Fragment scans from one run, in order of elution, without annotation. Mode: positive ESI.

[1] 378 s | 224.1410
58.066 5
79.054 10
91.054 3
93.071 37
100.112 2
101.950 14
119.049 3
121.065 31
165.056 100
166.060 12

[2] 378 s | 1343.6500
95.050 5
137.091 5
163.063 10
184.074 7
191.184 7
263.161 9
277.086 13
295.103 6
310.085 6
319.202 6
339.086 16
423.332 6
435.328 21
436.307 6
436.340 5
453.334 7
477.341 6
507.360 7
558.370 6
565.365 6
575.359 10
575.388 8
576.380 6
601.401 9
602.380 7
619.387 7
625.159 100
626.164 15
659.194 6
741.400 7
741.442 32
742.434 25
795.392 6
913.474 5
914.482 6
973.503 5

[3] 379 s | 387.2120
83.050 2
105.071 6
175.016 11
231.074 5
275.068 7
331.130 100
332.134 17
333.135 2

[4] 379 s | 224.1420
58.065 3
60.082 3
79.054 7
91.057 3
93.071 32
94.072 2
100.112 5
101.950 13
119.051 4
121.066 27
137.963 2
138.972 3
141.939 3
165.056 100
166.058 7

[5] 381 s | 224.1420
58.065 4
60.083 2
79.054 5
91.055 4
93.070 30
94.071 2
100.114 3
101.951 10
119.050 5
121.067 22
122.069 3
165.056 100
166.059 9

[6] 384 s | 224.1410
60.081 2
79.055 9
91.054 4
93.071 36
94.073 3
100.112 5
101.951 17
119.049 8
120.052 3
121.066 27
138.972 4
141.938 3
142.984 2
165.056 100
165.122 3
166.058 8
182.962 3

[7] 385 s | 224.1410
60.081 2
79.054 6
91.054 3
93.070 32
100.112 3
101.951 12
119.049 3
121.065 30
122.070 4
165.055 100
166.060 16

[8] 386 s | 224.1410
58.065 4
60.081 2
79.054 6
91.054 3
93.071 27
94.074 3
100.113 4
101.950 16
119.050 6
121.065 33
122.067 2
137.964 3
141.937 2
142.976 3
165.055 100
166.057 12
186.185 3

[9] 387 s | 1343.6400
131.050 67
172.911 42
191.172 89
203.182 51
339.084 47
341.256 44
345.210 41
388.310 43
389.310 39
405.320 59
417.318 82
435.319 72
435.343 40
454.347 39
512.354 43
519.386 41
535.368 85
583.374 83
584.393 39
595.393 47
625.160 75
655.149 89
657.311 39
666.275 43
742.428 100
761.421 41
768.622 55
778.459 46
887.447 56
900.508 38
915.326 39
954.462 41
956.287 46
1053.497 39
1286.629 45
1311.632 68

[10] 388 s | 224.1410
60.080 3
79.055 10
91.054 5
93.071 28
94.075 4
100.114 4
101.952 13
119.048 7
121.066 27
122.067 3
138.975 2
142.974 3
143.119 3
165.055 100
166.059 12
182.962 3

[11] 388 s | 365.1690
95.086 22
97.105 16
105.071 32
119.048 100
121.071 14
125.094 28
146.976 20
149.097 17
151.110 16
178.109 13
184.079 14
189.087 15
198.151 34
201.152 23
207.175 16
227.062 13
229.102 17
229.120 61
230.124 14
251.048 25
257.133 15
275.209 16
297.125 23
324.031 31
324.176 18
326.344 16
335.661 25
349.142 15
349.213 13

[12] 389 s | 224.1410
58.067 6
79.054 7
93.070 39
100.113 3
101.950 14
119.048 4
121.067 29
122.069 5
138.972 2
141.936 3
142.979 3
165.055 100
166.058 11
182.960 3

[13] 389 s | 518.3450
83.051 3
125.096 2
161.131 2
171.105 6
175.147 3
184.074 100
185.075 5
227.128 4
241.198 2
245.139 11
259.205 13
260.210 2
315.230 2
333.240 5
419.332 7
500.306 4
503.333 6

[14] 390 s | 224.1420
58.065 3
60.082 2
79.055 7
91.056 4
93.071 33
94.074 3
100.112 4
101.950 15
119.048 3
120.053 2
121.066 32
121.100 2
122.070 3
137.965 3
142.978 3
165.056 100
166.059 11
167.060 3
207.032 2

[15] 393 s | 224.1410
58.065 2
60.081 3
79.055 8
93.070 30
94.074 2
97.100 2
100.112 4
101.950 13
119.047 3
121.066 30
137.966 2
138.972 2
165.055 100
166.060 9
211.804 3

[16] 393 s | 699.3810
83.057 24
105.073 31
123.045 26
123.115 24
151.147 26
157.147 26
165.059 46
177.162 24
184.076 88
203.136 26
257.153 28
267.122 42
281.197 27
286.094 24
288.335 40
313.040 34
377.066 26
393.188 45
394.031 33
407.326 34
409.159 43
410.166 24
418.334 24
419.333 26
425.132 25
437.331 100
472.093 25
482.178 24
533.391 27
541.226 41
589.858 40
651.254 26
659.136 78
669.372 31
673.115 31
681.444 39

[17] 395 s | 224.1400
60.079 3
77.038 2
79.054 10
83.087 2
93.070 42
94.071 4
100.113 9
101.951 16
119.049 4
121.065 28
137.965 2
165.055 100
166.059 12
182.959 3

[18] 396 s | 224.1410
58.066 3
60.081 3
79.054 6
93.071 35
100.112 7
101.950 15
102.918 2
102.926 2
119.048 4
121.065 25
122.066 2
137.965 3
138.973 3
165.055 100
166.053 5
166.063 6
182.961 2

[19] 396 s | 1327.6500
201.161 6
230.145 5
263.096 5
309.084 5
321.083 6
339.099 5
340.091 6
343.065 6
405.329 6
419.321 6
437.329 11
437.351 9
439.365 6
507.386 6
511.351 5
519.387 5
529.368 9
559.374 5
585.399 7
597.426 5
625.156 100
626.172 21
627.170 5
725.417 17
725.442 44
726.401 9
726.441 14
726.489 5
823.362 5
829.413 5
876.489 8
1073.562 5
1131.355 6
1228.565 6

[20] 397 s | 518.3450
86.097 2
104.108 71
105.110 5
184.074 100
185.077 9
258.109 3
335.257 2
500.314 28
501.316 6

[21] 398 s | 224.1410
58.065 3
60.081 5
77.038 2
79.055 13
91.053 2
93.071 34
94.073 2
98.962 2
100.112 4
101.952 12
119.050 8
121.065 25
122.071 3
138.972 2
141.938 3
143.115 2
165.056 100
166.059 12
179.128 2

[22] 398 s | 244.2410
57.071 7
62.060 100
63.062 3
71.085 6
81.069 6
83.084 13
85.102 12
95.087 32
96.088 3
97.100 5
109.101 16
116.948 3
120.079 2
124.085 17
136.934 3
137.063 2
142.000 3
161.094 3
161.984 3
164.928 3
165.169 5
171.086 2
183.173 22
184.177 3
191.778 3
212.072 4
226.217 31
227.201 88
228.208 11

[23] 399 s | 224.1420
58.064 6
60.080 5
79.054 10
83.085 3
91.055 4
93.071 39
94.075 4
99.969 2
100.111 3
101.949 21
119.050 3
121.066 28
141.936 2
142.976 3
165.055 100
166.060 9
182.962 2

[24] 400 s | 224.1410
58.065 5
60.081 5
79.056 9
91.055 4
93.070 34
94.074 4
100.112 5
101.950 15
119.049 3
121.065 23
122.068 3
138.973 3
165.055 100
166.059 13

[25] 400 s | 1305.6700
149.128 17
163.062 72
191.178 32
273.059 28
295.103 42
309.079 20
339.090 100
340.092 14
378.208 17
401.319 29
407.329 64
419.333 62
420.328 49
425.345 28
437.341 76
438.344 44
453.119 14
455.352 27
489.375 25
507.390 44
537.368 35
537.401 15
567.387 45
568.378 23
568.411 15
585.376 33
585.398 58
586.396 62
595.358 15
603.395 17
603.418 25
613.367 19
704.466 16
972.510 23
1291.173 18
1305.658 17

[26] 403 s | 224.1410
58.066 4
60.081 4
79.054 7
91.054 4
93.070 35
100.112 4
101.950 17
119.047 4
121.065 34
137.962 4
138.972 2
165.055 100
166.059 12

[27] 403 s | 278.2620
79.059 8
81.071 25
83.089 10
95.079 9
95.086 33
109.102 26
111.116 8
114.091 8
121.101 14
123.119 28
131.084 8
133.104 11
135.112 13
135.124 13
137.132 12
149.132 7
153.126 12
154.903 26
156.897 22
172.912 18
175.148 16
176.151 7
177.127 9
177.917 24
195.176 8
195.932 100
197.924 62
201.044 38
219.174 8
223.097 8
243.216 23
260.236 9
261.223 60
262.233 9
263.224 7
263.246 7

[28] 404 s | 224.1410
58.064 5
60.082 2
77.037 2
79.055 7
93.070 26
100.110 4
101.950 13
119.050 4
121.065 27
165.055 100
166.057 10

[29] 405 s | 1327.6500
159.029 7
163.068 6
237.146 6
339.091 15
405.313 6
407.329 10
419.329 7
419.356 8
438.335 6
471.134 7
489.383 10
503.358 8
585.403 16
625.160 100
626.143 8
626.167 31
627.159 10
668.378 6
683.428 6
725.373 6
725.433 34
726.450 7
727.438 7
945.169 6
1045.301 7
1312.648 7

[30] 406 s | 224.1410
58.065 5
60.082 2
79.054 10
91.055 4
93.070 35
94.075 2
100.112 7
101.946 4
101.953 11
119.051 5
121.066 38
137.964 5
138.971 2
142.978 3
165.055 100
166.058 12

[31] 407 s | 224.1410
60.083 4
79.055 10
91.056 2
93.070 32
101.951 12
102.923 2
119.050 3
121.065 35
122.072 2
138.975 3
141.937 2
165.055 100
166.046 2
166.060 5
167.058 3
182.063 2
218.888 2

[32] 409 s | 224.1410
58.064 4
60.080 4
79.053 8
91.054 4
93.071 29
94.073 2
100.112 8
101.951 11
119.048 7
121.065 33
122.069 3
137.963 3
138.971 4
141.935 3
165.056 100
166.058 8
167.062 4

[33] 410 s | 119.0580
59.074 17
68.037 7
77.040 39
78.041 6
82.062 7
91.054 100
92.058 21
93.049 8
93.066 5
109.068 6

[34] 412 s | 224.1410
58.065 2
60.082 3
77.038 3
79.055 9
91.055 3
93.071 36
100.107 2
100.114 3
101.950 20
119.052 4
121.066 41
122.074 2
137.962 4
165.055 100
166.059 9
182.962 2

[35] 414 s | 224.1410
58.065 3
60.079 3
79.055 9
93.071 33
94.074 3
99.969 3
100.111 5
101.950 10
119.050 5
120.054 2
121.064 26
122.068 3
137.965 3
141.935 2
165.055 100
166.057 12

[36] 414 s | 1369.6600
528.288 7
625.151 87
625.180 32
626.160 20
627.168 13
707.391 7
767.453 100
768.449 34
769.453 15
1205.171 12

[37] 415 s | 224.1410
58.065 3
60.081 3
77.041 2
79.055 9
91.054 4
93.070 32
99.969 2
100.112 5
101.952 17
119.049 3
121.066 26
122.068 2
137.966 3
165.056 100
166.059 11
207.034 3

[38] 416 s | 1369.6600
125.099 16
186.824 8
229.153 14
266.133 7
335.094 8
520.806 23
564.102 9
593.157 7
604.741 9
613.388 12
615.009 9
625.156 100
626.163 15
631.340 13
679.897 7
701.081 9
726.406 10
767.445 56
767.495 9
768.430 7
768.463 15
768.497 7
776.401 9
782.220 9
883.108 7
911.236 8
943.512 8
1006.523 10
1027.622 7
1038.386 13
1039.542 7
1135.685 8
1164.455 8
1274.041 8
1293.129 14
1345.432 9

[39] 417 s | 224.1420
58.064 3
79.056 5
91.055 2
93.070 27
100.114 5
101.950 16
119.048 3
121.066 29
122.067 3
138.968 4
141.936 3
165.055 100
166.059 11
207.031 12
209.010 3
209.033 3

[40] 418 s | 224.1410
60.081 4
79.055 9
83.086 2
91.054 3
93.070 37
94.075 3
99.971 3
100.113 4
101.951 10
119.045 3
121.065 33
142.974 2
165.055 100
166.059 10
182.967 3
207.036 5
208.033 2

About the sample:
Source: Camellia sinensis
Material: green tea
Data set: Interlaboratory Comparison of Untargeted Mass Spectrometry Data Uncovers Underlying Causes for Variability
